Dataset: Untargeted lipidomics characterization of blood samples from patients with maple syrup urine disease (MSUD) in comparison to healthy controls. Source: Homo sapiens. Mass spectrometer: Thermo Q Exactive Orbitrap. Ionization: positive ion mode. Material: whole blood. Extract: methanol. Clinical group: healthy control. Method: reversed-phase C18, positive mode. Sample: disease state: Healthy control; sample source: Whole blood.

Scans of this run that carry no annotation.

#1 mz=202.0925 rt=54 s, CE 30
(91.5520,100)
(66.3982,20)

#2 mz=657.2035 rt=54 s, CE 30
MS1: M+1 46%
(616.1779,100)
(557.1616,42)
(452.0879,5)
(140.8984,5)
(622.4910,4)
(182.8702,4)

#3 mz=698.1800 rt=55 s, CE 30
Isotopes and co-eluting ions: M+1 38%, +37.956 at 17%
(341.7020,100)
(494.3021,91)
(90.9482,82)
(134.0906,81)

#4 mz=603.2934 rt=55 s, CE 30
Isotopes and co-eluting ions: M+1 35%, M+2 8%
(91.5534,100)
(205.9576,47)
(116.4675,43)
(405.9869,43)
(373.8946,38)
(191.4394,38)
(104.7498,37)
(73.5380,33)
(50.2716,26)

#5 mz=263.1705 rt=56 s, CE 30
(161.0659,100)
(119.0198,99)
(179.0764,51)
(137.0296,34)
(120.9965,18)
(101.0085,17)
(80.9606,16)

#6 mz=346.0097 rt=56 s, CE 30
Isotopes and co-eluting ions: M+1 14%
(203.5002,100)
(85.1295,86)
(57.0390,79)
(51.8849,69)

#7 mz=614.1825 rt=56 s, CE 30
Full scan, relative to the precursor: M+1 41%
(362.8101,100)
(555.1708,88)
(94.0010,71)
(309.0871,67)
(303.7505,65)
(405.4251,65)
(386.7178,64)
(81.9986,64)

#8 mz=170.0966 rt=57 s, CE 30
(170.0967,100)
(111.0921,10)
(59.9570,9)
(50.9847,8)

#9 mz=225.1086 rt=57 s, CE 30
(142.0351,100)
(119.0194,57)
(161.0660,36)
(160.0459,34)
(179.0761,27)
(137.0297,21)
(101.0091,15)
(124.0247,9)

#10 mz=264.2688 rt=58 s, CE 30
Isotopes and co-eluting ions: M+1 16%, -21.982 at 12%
(264.2684,100)
(120.0207,16)
(162.0667,15)

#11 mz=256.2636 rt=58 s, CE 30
(105.9215,100)
(100.7807,98)
(214.3889,91)
(61.3988,90)
(57.6925,89)
(52.1900,83)

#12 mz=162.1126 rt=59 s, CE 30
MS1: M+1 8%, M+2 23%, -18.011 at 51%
(162.1128,100)
(103.0394,18)

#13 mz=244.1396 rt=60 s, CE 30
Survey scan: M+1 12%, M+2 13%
(119.0193,100)
(161.0661,82)
(142.0351,64)
(179.0764,54)
(137.0295,30)
(101.0089,25)
(160.0458,24)
(179.0401,10)
(124.0248,8)
(184.0814,7)
(161.0299,6)
(143.0561,5)

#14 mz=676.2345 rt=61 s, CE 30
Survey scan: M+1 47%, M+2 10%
(616.1770,100)
(557.1627,37)
(616.0776,4)

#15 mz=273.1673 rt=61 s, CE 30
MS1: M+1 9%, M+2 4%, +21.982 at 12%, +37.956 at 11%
(273.1663,100)
(91.5549,55)
(257.3517,18)
(118.7865,16)
(267.6925,16)
(118.5123,15)
(230.4146,14)
(60.2455,14)
(98.7402,14)
(112.4484,13)
(89.0298,13)
(67.5629,12)
(64.5326,11)

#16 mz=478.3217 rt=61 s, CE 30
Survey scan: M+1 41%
(478.3219,100)
(88.1128,39)
(443.1619,29)
(444.1583,28)

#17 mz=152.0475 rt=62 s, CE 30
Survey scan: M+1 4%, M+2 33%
(152.0476,100)
(59.0739,20)
(58.0662,10)
(98.9646,4)

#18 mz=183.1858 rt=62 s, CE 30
(183.1856,100)
(123.0806,37)
(142.0352,26)
(160.0461,21)
(95.0863,16)
(165.1377,12)
(116.8661,12)
(78.8721,12)
(65.9377,11)
(132.0740,11)

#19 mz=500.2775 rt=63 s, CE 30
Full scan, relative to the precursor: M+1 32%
(91.5543,100)
(117.3864,49)
(136.8435,49)
(95.7001,49)
(89.5910,48)
(91.2436,47)
(63.1389,40)
(52.9319,34)

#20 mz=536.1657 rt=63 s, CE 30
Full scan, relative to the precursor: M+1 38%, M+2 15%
(299.0602,100)
(302.1317,89)
(451.5334,88)
(122.9527,87)
(358.3589,87)
(350.8325,87)
(394.6861,85)
(68.9679,84)
(131.0223,83)

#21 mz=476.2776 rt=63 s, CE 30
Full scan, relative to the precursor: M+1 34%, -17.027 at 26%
(347.0885,100)
(115.9514,95)
(262.3004,92)
(59.0329,76)
(110.9926,76)

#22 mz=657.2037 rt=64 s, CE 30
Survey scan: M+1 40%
(616.1752,100)
(557.1627,27)
(91.5510,24)
(91.5571,15)
(90.4987,9)
(292.6466,8)
(130.8051,8)
(189.5446,7)
(88.1972,7)
(67.1075,6)
(53.2463,6)
(58.4402,6)
(51.6352,6)

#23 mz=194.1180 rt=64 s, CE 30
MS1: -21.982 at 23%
(194.1183,100)
(135.0445,44)
(91.5549,17)
(121.5659,11)
(132.1791,10)
(82.6635,10)
(92.7568,10)
(58.0662,10)
(51.5263,9)

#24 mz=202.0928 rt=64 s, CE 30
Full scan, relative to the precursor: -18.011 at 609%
(142.0351,100)
(119.0201,78)
(137.0660,61)
(169.1142,57)
(102.0921,48)

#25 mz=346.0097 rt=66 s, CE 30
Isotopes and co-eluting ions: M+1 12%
(271.8062,100)
(307.8180,100)
(115.6866,98)
(81.1183,88)
(79.3137,88)
(181.5398,80)
(92.3037,76)
(55.2475,74)

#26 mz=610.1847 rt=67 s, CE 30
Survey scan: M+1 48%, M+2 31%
(470.7047,100)
(67.7220,86)
(62.5742,83)
(101.4354,83)
(281.3048,78)
(142.9206,78)
(108.3346,73)
(105.2289,69)
(94.6780,68)
(91.6451,66)
(53.3254,56)

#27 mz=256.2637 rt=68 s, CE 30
(256.2634,100)
(243.9431,47)
(70.0141,39)
(53.0251,38)
(90.0057,36)
(155.0973,35)

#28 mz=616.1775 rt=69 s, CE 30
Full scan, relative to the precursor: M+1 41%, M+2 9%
(616.1772,100)
(557.1644,71)
(498.1470,7)
(587.9084,7)
(54.0315,3)

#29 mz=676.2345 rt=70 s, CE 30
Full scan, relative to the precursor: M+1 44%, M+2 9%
(616.1777,100)
(557.1659,31)

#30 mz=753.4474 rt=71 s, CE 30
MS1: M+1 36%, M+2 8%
(184.0739,100)
(400.2992,58)
(400.2372,57)
(395.0818,53)
(718.1284,52)
(464.7066,47)
(432.4338,47)
(324.2498,44)
(312.3230,42)
(328.3032,40)
(102.9212,38)

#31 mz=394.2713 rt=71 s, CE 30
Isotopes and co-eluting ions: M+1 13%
(278.2839,100)
(69.9706,26)
(72.0156,24)
(189.0376,24)
(60.0054,23)

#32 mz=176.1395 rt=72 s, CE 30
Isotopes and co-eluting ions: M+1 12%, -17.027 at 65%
(118.0866,100)
(176.1432,38)
(66.1243,29)
(130.0971,25)
(61.7473,24)
(53.5729,21)

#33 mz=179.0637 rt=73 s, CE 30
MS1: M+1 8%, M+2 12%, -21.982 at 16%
(179.0642,100)
(91.5529,25)
(153.7177,11)
(77.2936,11)
(107.7312,10)
(135.4054,10)
(71.6251,10)
(63.4417,9)

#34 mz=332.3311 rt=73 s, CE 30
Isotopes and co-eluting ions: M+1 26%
(332.3305,100)
(119.0856,78)
(268.1379,49)
(293.2354,49)

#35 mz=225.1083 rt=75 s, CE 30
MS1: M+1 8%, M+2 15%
(142.0351,100)
(119.0194,56)
(161.0661,40)
(160.0457,26)
(179.0766,22)
(137.0297,21)
(101.0090,15)
(124.0247,10)

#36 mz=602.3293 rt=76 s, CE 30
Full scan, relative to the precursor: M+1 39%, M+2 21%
(91.5528,100)
(104.1076,74)
(306.5684,13)
(116.7270,11)
(81.8205,11)
(56.5625,9)
(60.4723,9)

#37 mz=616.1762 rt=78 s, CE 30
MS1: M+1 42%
(616.1780,100)
(557.1614,59)
(498.1455,11)
(434.5122,7)
(99.8758,6)
(60.9293,5)

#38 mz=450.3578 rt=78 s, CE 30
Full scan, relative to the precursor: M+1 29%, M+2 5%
(85.0292,100)
(450.3575,67)
(95.0862,30)
(60.0818,27)
(81.0705,23)
(67.0550,12)
(109.1023,11)
(69.0708,9)
(431.9297,7)
(70.9281,5)

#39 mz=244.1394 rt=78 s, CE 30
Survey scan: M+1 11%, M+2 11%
(119.0193,100)
(161.0661,99)
(142.0351,71)
(179.0766,57)
(137.0296,37)
(160.0455,27)
(101.0090,23)
(184.0824,7)
(124.0248,7)
(143.0565,6)
(179.0404,4)

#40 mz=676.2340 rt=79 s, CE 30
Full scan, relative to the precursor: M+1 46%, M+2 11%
(616.1779,100)
(557.1642,30)

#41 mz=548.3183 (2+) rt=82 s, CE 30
(184.0736,100)
(91.5549,52)
(104.1076,18)
(185.0777,17)
(91.5488,14)
(86.0971,10)
(168.6486,9)
(120.7513,7)
(230.9625,7)
(109.1081,7)
(97.9388,7)
(107.4266,6)

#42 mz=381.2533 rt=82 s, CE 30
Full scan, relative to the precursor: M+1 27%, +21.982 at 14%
(190.0862,100)
(190.1596,81)
(308.2009,38)
(336.1948,35)
(307.8603,15)
(57.0747,11)

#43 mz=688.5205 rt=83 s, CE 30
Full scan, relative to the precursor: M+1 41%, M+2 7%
(91.5517,100)
(162.7596,53)
(117.9918,47)
(331.6157,47)
(91.5564,46)
(209.2292,46)
(309.8450,44)
(96.1554,42)
(59.1979,39)

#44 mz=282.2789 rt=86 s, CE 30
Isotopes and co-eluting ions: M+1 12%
(282.2783,100)
(91.5518,20)
(91.5565,14)
(252.2673,13)
(244.3414,12)
(209.4512,12)
(81.7127,11)
(160.4135,11)
(57.1062,10)
(134.5887,10)
(66.2628,10)
(65.0076,10)
(77.7429,10)
(50.7353,8)

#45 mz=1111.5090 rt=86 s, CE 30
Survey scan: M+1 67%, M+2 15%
(616.1779,100)
(104.1075,16)
(796.7202,13)
(919.7819,12)
(702.0840,11)
(754.8928,10)
(977.6091,10)
(557.1701,10)
(368.4276,9)

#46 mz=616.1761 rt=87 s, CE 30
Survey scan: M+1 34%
(616.1760,100)
(557.1624,45)
(276.2461,8)
(153.8607,7)
(89.0602,7)
(310.3474,7)
(108.1322,6)

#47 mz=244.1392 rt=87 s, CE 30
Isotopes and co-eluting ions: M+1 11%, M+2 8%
(119.0194,100)
(161.0661,97)
(142.0352,70)
(179.0768,64)
(137.0296,40)
(101.0091,28)
(160.0455,28)
(179.0403,9)
(184.0815,8)
(124.0253,6)
(161.0301,5)
(143.0552,5)

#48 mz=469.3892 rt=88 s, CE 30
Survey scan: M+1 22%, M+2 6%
(415.3602,100)
(89.0604,83)
(291.2320,82)
(418.3990,61)
(454.3666,59)
(241.8894,56)
(74.0113,46)
(76.0229,45)
(60.9686,45)

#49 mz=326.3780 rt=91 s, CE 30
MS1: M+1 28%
(326.3781,100)
(91.5551,9)
(120.9415,6)
(62.4379,5)
(63.3309,5)
(69.5333,5)

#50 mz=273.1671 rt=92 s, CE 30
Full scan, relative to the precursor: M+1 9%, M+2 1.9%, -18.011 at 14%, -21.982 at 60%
(273.1669,100)
(140.0234,8)
(260.1668,8)
(137.0094,7)
(58.9414,7)

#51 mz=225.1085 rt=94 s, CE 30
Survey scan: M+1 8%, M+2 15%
(142.0352,100)
(119.0194,67)
(160.0457,35)
(161.0660,34)
(179.0770,24)
(137.0295,21)
(101.0092,15)
(124.0250,8)

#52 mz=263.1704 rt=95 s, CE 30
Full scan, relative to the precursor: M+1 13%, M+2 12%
(119.0194,100)
(161.0662,91)
(179.0766,69)
(137.0298,30)
(101.0092,23)
(85.9741,11)
(94.1070,10)

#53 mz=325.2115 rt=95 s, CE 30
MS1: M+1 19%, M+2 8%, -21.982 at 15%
(325.2113,100)
(314.7836,44)
(305.8965,31)
(138.1035,29)
(211.9518,28)
(55.9963,24)

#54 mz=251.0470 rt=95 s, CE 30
(59.0502,100)
(251.0475,25)
(149.0234,16)
(116.8995,13)
(87.0908,11)

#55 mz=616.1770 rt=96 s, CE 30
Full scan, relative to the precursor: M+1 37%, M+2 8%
(616.1764,100)
(557.1632,65)
(89.0606,12)
(332.1180,12)
(239.8887,10)

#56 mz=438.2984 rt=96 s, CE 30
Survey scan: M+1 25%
(266.2844,100)
(284.2950,39)
(438.2990,12)
(420.2875,12)
(89.0606,10)
(364.2603,7)
(155.0102,6)
(133.0862,5)
(84.0814,4)

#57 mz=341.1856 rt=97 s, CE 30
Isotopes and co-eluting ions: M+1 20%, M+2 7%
(299.0624,100)
(296.2953,99)
(184.9300,92)
(334.2324,77)

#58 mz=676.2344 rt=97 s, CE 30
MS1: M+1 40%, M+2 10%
(616.1779,100)
(557.1628,33)
(184.0735,8)
(341.9925,4)

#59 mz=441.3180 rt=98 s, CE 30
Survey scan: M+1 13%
(108.8576,100)
(222.1032,91)
(85.0291,83)
(88.1125,81)
(77.9964,74)

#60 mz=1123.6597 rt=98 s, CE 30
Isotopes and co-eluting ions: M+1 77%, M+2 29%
(184.0735,100)
(1105.1852,6)
(214.8047,6)
(586.5228,6)
(241.3063,6)
(599.8680,6)
(286.1194,5)
(313.0199,5)

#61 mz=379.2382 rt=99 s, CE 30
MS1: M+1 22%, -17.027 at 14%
(232.0761,100)
(250.0862,83)
(71.0865,17)
(113.9358,16)

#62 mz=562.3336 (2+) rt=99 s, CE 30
(184.0741,100)
(91.5559,56)
(91.5498,31)
(753.0048,20)
(423.4366,20)
(881.3361,19)
(485.5861,18)
(695.5710,17)
(739.5552,17)
(179.0495,17)
(419.6959,17)
(87.4023,16)
(163.9395,16)
(111.3284,16)
(234.8864,16)
(277.8954,15)
(162.7112,15)
(162.4793,15)

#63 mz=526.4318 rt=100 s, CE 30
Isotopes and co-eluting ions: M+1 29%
(89.0606,100)
(133.0859,77)
(184.0745,36)
(207.7996,15)
(148.1557,15)
(71.0868,14)
(327.2004,14)
(64.9641,12)

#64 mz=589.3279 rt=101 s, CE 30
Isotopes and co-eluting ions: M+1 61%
(59.0615,100)
(535.6981,8)
(203.9621,6)
(294.7726,6)
(199.0606,5)
(104.1282,5)

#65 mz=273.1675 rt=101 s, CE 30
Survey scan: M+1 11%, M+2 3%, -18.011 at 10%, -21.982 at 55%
(273.1672,100)
(91.5521,26)
(208.2112,7)
(161.9505,6)
(72.1988,6)
(99.8398,6)
(103.3373,6)
(91.4457,5)
(51.6133,5)
(50.6897,5)
(52.1513,5)

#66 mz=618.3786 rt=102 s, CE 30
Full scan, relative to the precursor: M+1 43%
(88.1129,100)
(91.5518,19)
(91.5568,8)
(193.3504,6)
(371.0059,6)
(104.6143,5)
(80.9462,5)
(58.7974,5)

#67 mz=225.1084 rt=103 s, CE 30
(142.0351,100)
(119.0195,60)
(161.0662,30)
(160.0457,25)
(101.0091,16)
(137.0296,16)
(179.0770,14)
(124.0249,8)

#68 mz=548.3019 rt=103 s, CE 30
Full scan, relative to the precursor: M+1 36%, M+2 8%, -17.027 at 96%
(119.0859,100)
(133.0649,19)
(353.6507,13)
(229.1033,12)
(503.8049,12)
(104.8592,12)
(231.9910,11)

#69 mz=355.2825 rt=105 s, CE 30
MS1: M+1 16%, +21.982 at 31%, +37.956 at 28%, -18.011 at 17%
(355.2811,100)
(91.5551,31)
(69.7286,22)
(57.1716,21)
(162.2907,20)
(139.7297,20)
(59.6775,19)

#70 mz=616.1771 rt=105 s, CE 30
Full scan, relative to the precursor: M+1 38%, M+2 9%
(616.1782,100)
(557.1664,79)
(329.6774,11)
(310.7524,11)
(123.1107,10)
(249.7847,10)
(187.8869,9)

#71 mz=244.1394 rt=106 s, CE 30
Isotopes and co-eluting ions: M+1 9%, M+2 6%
(119.0194,100)
(161.0661,95)
(179.0768,67)
(142.0351,64)
(137.0294,43)
(101.0091,31)
(160.0458,21)
(124.0249,7)
(184.0821,7)
(161.0300,6)
(149.0267,5)
(77.9318,5)
(68.9294,5)

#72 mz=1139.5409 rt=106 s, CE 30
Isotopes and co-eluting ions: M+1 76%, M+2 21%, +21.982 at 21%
(616.1771,100)
(557.1599,13)
(104.1077,12)
(339.7711,10)
(274.9342,8)
(367.8140,8)

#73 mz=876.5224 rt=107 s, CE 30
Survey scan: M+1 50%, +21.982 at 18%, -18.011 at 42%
(88.0402,100)
(693.9627,90)
(809.0076,79)
(319.9413,70)
(88.0484,63)

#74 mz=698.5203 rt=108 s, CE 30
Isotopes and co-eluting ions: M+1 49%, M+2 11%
(91.5527,100)
(583.4197,47)
(167.0544,32)
(62.1366,29)
(220.0029,29)
(59.4405,24)
